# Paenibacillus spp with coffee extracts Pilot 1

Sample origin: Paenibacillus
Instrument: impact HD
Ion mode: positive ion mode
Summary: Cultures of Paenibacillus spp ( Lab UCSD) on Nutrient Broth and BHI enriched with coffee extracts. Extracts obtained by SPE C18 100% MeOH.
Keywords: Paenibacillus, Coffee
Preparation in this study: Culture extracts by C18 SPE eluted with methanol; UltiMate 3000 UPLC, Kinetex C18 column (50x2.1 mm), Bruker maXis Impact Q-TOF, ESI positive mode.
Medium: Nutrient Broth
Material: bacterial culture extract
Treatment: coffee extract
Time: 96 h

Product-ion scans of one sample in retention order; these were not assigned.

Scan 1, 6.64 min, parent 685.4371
111.044:1 184.864:3 186.969:1 228.964:2 266.877:1 284.800:1 329.231:1 346.775:2 414.769:1 519.255:9 520.264:3 521.259:1 532.376:1 642.921:1 685.437:100

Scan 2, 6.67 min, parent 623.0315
228.962:8 269.921:6 289.928:8 290.912:8 331.943:10 351.950:8 393.961:26 413.972:16 415.966:14 455.982:18 475.988:21 477.984:44 540.003:100 541.005:10 558.014:39 620.410:18 620.915:16 623.032:77

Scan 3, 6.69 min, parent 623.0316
289.928:8 291.922:6 331.942:12 351.949:10 353.945:8 393.962:21 413.972:9 415.964:15 455.981:23 457.978:6 475.987:23 477.984:34 540.004:100 541.004:14 558.016:32 620.410:11 620.914:7 623.031:82

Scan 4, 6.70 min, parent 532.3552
64.935:5 104.955:10 123.084:11 162.880:4 172.955:5 184.864:27 186.971:6 228.964:14 242.827:10 266.878:5 363.170:7 392.343:11 458.393:31 459.396:10 460.408:6 488.332:4 495.297:49 532.356:100

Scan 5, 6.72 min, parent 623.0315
184.863:6 228.963:6 269.922:9 289.927:7 331.940:9 351.948:11 393.960:27 413.970:14 415.966:12 455.983:22 457.975:6 475.987:28 477.985:42 540.004:100 541.007:11 558.014:36 620.412:6 623.032:67

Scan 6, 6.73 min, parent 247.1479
80.909:6 83.021:7 107.024:10 120.048:8 124.054:100 148.057:24 165.086:8 184.863:10

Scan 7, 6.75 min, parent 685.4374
184.864:2 214.952:1 228.964:2 242.827:1 346.777:1 519.257:8 520.266:2 685.437:100

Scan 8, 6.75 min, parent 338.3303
83.045:6 90.941:5 95.047:11 97.030:8 97.064:6 100.040:7 104.957:100 111.046:5 115.094:5 135.087:10 149.102:9 172.952:9 176.041:15 184.865:8 186.971:30 254.966:6 321.298:7 336.180:6

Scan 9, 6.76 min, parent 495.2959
104.956:10 123.011:3 182.869:3 184.863:18 185.861:3 329.228:4 413.254:5 441.210:4 495.295:100

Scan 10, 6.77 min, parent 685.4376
104.956:1 184.864:2 186.969:1 266.879:1 346.774:2 421.130:1 519.259:7 520.258:1 682.429:1 683.432:1 685.437:100

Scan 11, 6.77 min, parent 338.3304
81.029:6 90.939:7 95.047:5 104.956:100 149.102:8 172.954:7 175.008:10 176.038:5 184.861:4 185.863:6 186.970:17 338.333:4

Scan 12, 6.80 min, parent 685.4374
64.932:1 184.865:4 186.969:2 196.968:1 244.937:1 334.945:1 346.782:1 519.258:7 520.261:3 521.261:1 683.446:1 685.438:100

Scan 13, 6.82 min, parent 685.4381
104.955:1 172.954:1 184.863:3 224.857:1 228.966:1 285.796:1 308.861:1 346.778:1 421.129:2 422.132:1 519.255:7 520.261:2 523.478:1 601.463:1 683.443:1 685.437:100

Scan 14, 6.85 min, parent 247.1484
83.020:5 107.026:6 120.046:5 124.055:100 125.057:10 148.058:23 184.862:11

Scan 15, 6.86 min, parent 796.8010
184.866:9 186.969:7 214.953:5 228.964:9 244.937:7 348.881:7 396.918:7 446.716:5 493.315:6 496.330:6 532.015:7 535.207:6 554.363:9 641.431:8 782.295:6 782.548:5 793.349:5 796.796:100

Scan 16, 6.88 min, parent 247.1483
80.907:4 107.026:8 124.054:100 125.058:11 148.057:18 184.864:12

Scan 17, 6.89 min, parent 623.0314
184.866:11 289.926:9 331.940:19 351.949:10 371.959:7 373.956:6 393.963:28 411.972:6 413.969:16 415.965:9 455.985:16 457.975:9 475.989:22 477.984:40 540.003:100 541.006:10 558.013:42 623.031:83

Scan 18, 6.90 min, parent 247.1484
83.019:5 107.024:13 124.054:100 125.058:7 148.058:25 165.086:17 184.864:10

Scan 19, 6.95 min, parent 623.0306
184.864:12 228.962:8 247.916:6 291.925:10 309.940:6 331.941:11 351.948:10 353.943:10 393.960:16 413.967:15 415.965:15 455.981:20 475.989:25 477.984:29 540.003:100 541.008:7 558.015:33 623.030:82

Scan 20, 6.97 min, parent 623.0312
184.865:14 228.962:9 269.921:6 289.933:7 331.940:13 351.952:8 393.962:21 413.968:11 415.963:14 455.980:15 457.973:8 475.989:27 477.985:31 540.004:100 541.009:7 558.015:32 559.018:7 623.033:69

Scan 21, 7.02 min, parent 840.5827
184.863:12 796.551:38 796.802:64 797.056:80 797.300:36 797.560:18 797.799:16 822.081:11 822.316:14 822.565:11 825.573:19 825.824:33 826.078:20 826.320:15 836.828:20 837.326:10 837.591:14 840.584:100

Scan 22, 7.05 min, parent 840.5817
184.863:11 513.007:9 796.554:31 796.804:72 797.051:73 797.302:46 797.556:14 797.798:10 807.808:9 822.327:10 825.569:15 825.819:27 826.073:22 826.316:11 826.830:13 837.081:12 837.338:10 840.581:100

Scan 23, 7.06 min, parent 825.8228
184.863:20 228.963:16 254.964:11 473.982:12 512.660:10 685.447:10 686.436:13 782.283:10 796.542:13 797.047:11 797.277:10 811.310:19 811.573:14 822.067:21 822.310:40 822.569:24 822.824:21 825.822:100

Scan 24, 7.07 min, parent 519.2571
80.905:2 104.956:3 123.084:4 176.042:2 184.865:12 185.868:1 186.970:1 254.965:1 444.380:3 445.375:1 446.390:1 463.231:1 517.366:3 517.468:4 519.259:100

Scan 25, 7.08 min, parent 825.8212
184.866:13 228.962:11 284.796:9 685.428:11 686.444:15 782.297:9 782.792:8 796.792:20 808.563:10 811.066:17 811.305:22 811.566:29 811.821:10 822.070:16 822.314:21 822.576:23 822.817:10 825.820:100

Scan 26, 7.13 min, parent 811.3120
184.865:15 228.964:11 255.139:7 587.539:10 588.548:7 796.549:25 796.801:62 797.053:45 797.302:38 797.547:25 797.799:8 807.560:29 807.812:66 808.062:44 808.308:39 808.566:30 809.452:16 811.310:100

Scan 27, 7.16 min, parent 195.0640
83.020:6 109.004:6 110.036:23 123.010:12 138.035:100 139.037:7 195.064:30

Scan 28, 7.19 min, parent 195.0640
83.020:10 109.003:5 110.037:29 123.009:12 138.035:100 195.064:27

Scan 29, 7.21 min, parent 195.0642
83.020:5 109.005:4 110.035:17 123.009:12 138.036:100 139.040:8 195.064:24

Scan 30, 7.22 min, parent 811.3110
184.863:8 228.963:8 268.983:7 587.547:10 796.550:36 796.806:70 797.047:60 797.306:42 797.558:15 797.803:8 807.561:18 807.807:55 808.062:45 808.301:34 808.560:19 808.804:12 809.056:8 811.312:100

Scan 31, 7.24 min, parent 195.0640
83.021:10 109.004:7 110.036:18 123.010:14 138.036:100 195.064:29

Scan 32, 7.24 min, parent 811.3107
184.864:7 186.970:8 254.963:6 796.544:32 796.800:63 797.050:50 797.302:47 797.551:15 807.551:22 807.806:35 808.058:45 808.308:38 808.558:21 808.810:13 808.946:7 809.135:7 809.442:10 811.310:100

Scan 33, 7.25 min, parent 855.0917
796.802:29 797.053:39 797.313:18 807.804:14 808.057:25 811.060:40 811.312:39 811.569:44 811.815:51 812.061:23 840.084:29 840.340:20 840.584:64 840.832:21 851.345:27 851.590:31 851.837:27 855.094:100

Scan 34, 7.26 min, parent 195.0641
83.021:12 110.037:21 123.009:18 138.036:100 195.063:30

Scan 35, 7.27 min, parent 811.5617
184.861:8 699.981:6 757.526:6 785.143:6 796.554:41 796.804:63 797.051:69 797.304:33 797.545:19 797.794:11 807.545:7 807.809:33 808.057:44 808.313:32 808.557:24 808.808:8 808.955:8 811.562:100

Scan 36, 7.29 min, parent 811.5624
228.963:7 587.553:6 757.521:8 761.721:6 796.548:22 796.800:39 797.053:51 797.303:46 797.553:19 807.561:7 807.809:40 808.062:35 808.306:25 808.558:14 808.807:7 809.149:11 809.338:10 811.565:100

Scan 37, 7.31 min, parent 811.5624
186.967:7 268.985:10 570.713:7 796.548:59 796.804:53 797.051:82 797.142:10 797.303:65 797.545:16 797.802:13 807.556:8 807.811:34 808.059:45 808.308:29 808.567:20 808.931:8 809.542:12 811.560:100

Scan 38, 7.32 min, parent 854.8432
796.552:23 796.797:23 797.053:17 797.305:16 808.062:17 811.067:17 811.310:44 811.568:30 811.810:24 840.085:27 840.338:30 840.577:24 840.834:27 851.338:24 851.590:39 851.846:43 852.098:22 854.843:100

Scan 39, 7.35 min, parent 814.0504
186.970:6 228.963:5 268.977:7 796.548:36 796.801:51 797.049:56 797.304:37 797.557:19 797.798:7 798.056:5 810.554:4 811.062:52 811.311:100 811.564:91 811.815:62 812.062:30 812.156:6 812.319:15

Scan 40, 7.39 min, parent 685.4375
104.956:1 128.924:1 184.864:1 186.970:1 228.964:1 268.980:1 519.256:4 520.261:1 685.437:100

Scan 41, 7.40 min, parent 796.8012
186.969:3 415.933:2 454.967:2 473.974:3 493.320:3 512.670:3 612.909:2 641.437:3 670.462:5 728.501:3 758.014:2 782.298:4 793.561:2 793.747:2 793.948:3 794.143:4 794.539:2 796.801:100

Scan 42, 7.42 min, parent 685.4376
104.955:1 176.987:1 184.863:1 186.970:1 228.967:1 266.876:1 519.254:5 520.267:2 685.437:100

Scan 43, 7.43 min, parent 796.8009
186.969:4 380.233:3 409.256:2 435.274:2 512.673:3 513.338:2 670.463:3 670.960:2 699.481:3 737.494:2 781.556:2 782.541:3 793.153:2 793.333:3 793.541:4 793.734:2 793.950:3 796.800:100

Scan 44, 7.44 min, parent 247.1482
83.019:6 107.024:8 124.054:100 148.057:25 165.085:10 184.865:15

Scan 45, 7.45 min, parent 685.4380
104.958:1 172.956:1 176.041:1 184.864:1 186.971:1 228.963:1 519.259:6 520.258:1 685.437:100

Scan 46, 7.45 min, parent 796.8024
186.970:4 415.933:4 532.017:2 554.366:2 554.871:3 583.394:2 641.441:2 642.441:2 782.038:2 782.289:2 782.541:3 782.726:2 793.363:3 793.546:3 793.750:3 794.143:3 794.535:3 796.800:100

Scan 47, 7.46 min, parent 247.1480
80.907:7 83.020:5 107.026:9 124.054:100 125.057:6 148.057:23 165.085:9 184.864:12

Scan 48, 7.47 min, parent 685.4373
64.933:1 104.958:1 172.954:1 176.042:1 184.865:1 186.969:2 254.965:1 284.797:1 346.775:1 519.257:4 520.263:2 685.437:100

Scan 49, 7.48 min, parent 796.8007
186.972:3 380.240:3 409.253:3 415.928:2 435.276:3 493.324:3 493.665:3 496.327:3 525.351:3 612.416:3 699.474:2 729.000:2 782.289:3 793.154:3 793.548:3 793.732:2 793.937:3 796.802:100

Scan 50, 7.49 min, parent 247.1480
107.024:9 124.054:100 125.058:7 148.059:24 165.088:7 184.866:10

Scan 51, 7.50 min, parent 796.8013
228.965:2 266.878:2 268.983:2 438.286:2 473.974:2 474.312:2 554.365:2 570.720:2 612.408:2 782.528:2 782.732:2 782.796:2 793.148:3 793.355:2 793.545:3 793.931:2 794.336:2 796.800:100

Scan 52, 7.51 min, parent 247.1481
83.020:5 104.956:6 107.023:11 124.054:100 125.057:4 148.058:28 165.086:5 184.862:11

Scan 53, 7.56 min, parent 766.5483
101.035:3 102.091:7 104.956:4 138.025:3 172.953:3 176.040:3 228.964:3 254.962:3 284.097:2 519.253:9 520.254:2 524.319:29 525.321:13 526.321:2 685.437:38 686.440:24 687.445:7 766.549:100

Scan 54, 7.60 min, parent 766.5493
102.093:12 104.958:9 172.951:5 176.038:5 186.971:10 214.949:6 254.965:6 366.809:5 519.257:20 520.263:6 524.319:22 525.316:15 685.437:97 686.436:47 687.442:15 703.458:4 764.520:4 766.547:100

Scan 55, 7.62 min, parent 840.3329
686.439:8 796.552:47 796.802:77 797.053:84 797.304:47 797.556:29 797.806:10 822.062:7 825.572:18 825.824:21 826.070:21 826.320:16 826.572:7 836.827:9 837.079:16 837.335:8 837.575:9 840.335:100

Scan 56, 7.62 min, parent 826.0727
228.965:7 685.438:7 782.538:8 796.800:18 797.048:9 807.808:12 808.058:9 808.313:10 811.062:15 811.309:28 811.561:21 811.806:13 812.064:10 822.067:8 822.317:17 822.568:23 822.818:18 826.074:100

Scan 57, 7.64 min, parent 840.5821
796.549:45 796.800:77 797.049:76 797.302:52 797.550:27 797.805:9 811.319:6 822.064:6 822.318:8 825.576:11 825.822:20 826.073:26 826.325:18 826.573:10 836.826:8 837.077:15 837.587:6 840.584:100

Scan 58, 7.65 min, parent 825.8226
782.298:12 796.555:15 796.793:12 797.046:16 807.571:10 807.812:11 808.052:12 808.306:9 811.062:13 811.310:30 811.563:35 811.813:14 822.063:22 822.328:27 822.567:36 822.817:24 823.313:9 825.821:100

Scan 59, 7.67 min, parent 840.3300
686.441:9 796.548:47 796.798:92 797.050:80 797.299:56 797.553:26 797.809:15 822.316:10 825.570:13 825.824:30 826.076:25 826.323:12 826.576:11 836.573:8 836.839:13 837.070:19 837.329:8 840.331:100

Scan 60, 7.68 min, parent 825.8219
435.277:6 686.442:8 797.056:10 807.555:6 807.811:10 808.060:12 808.300:7 811.064:6 811.313:25 811.561:18 811.815:11 812.071:8 822.065:8 822.315:16 822.569:26 822.820:14 823.072:8 825.823:100
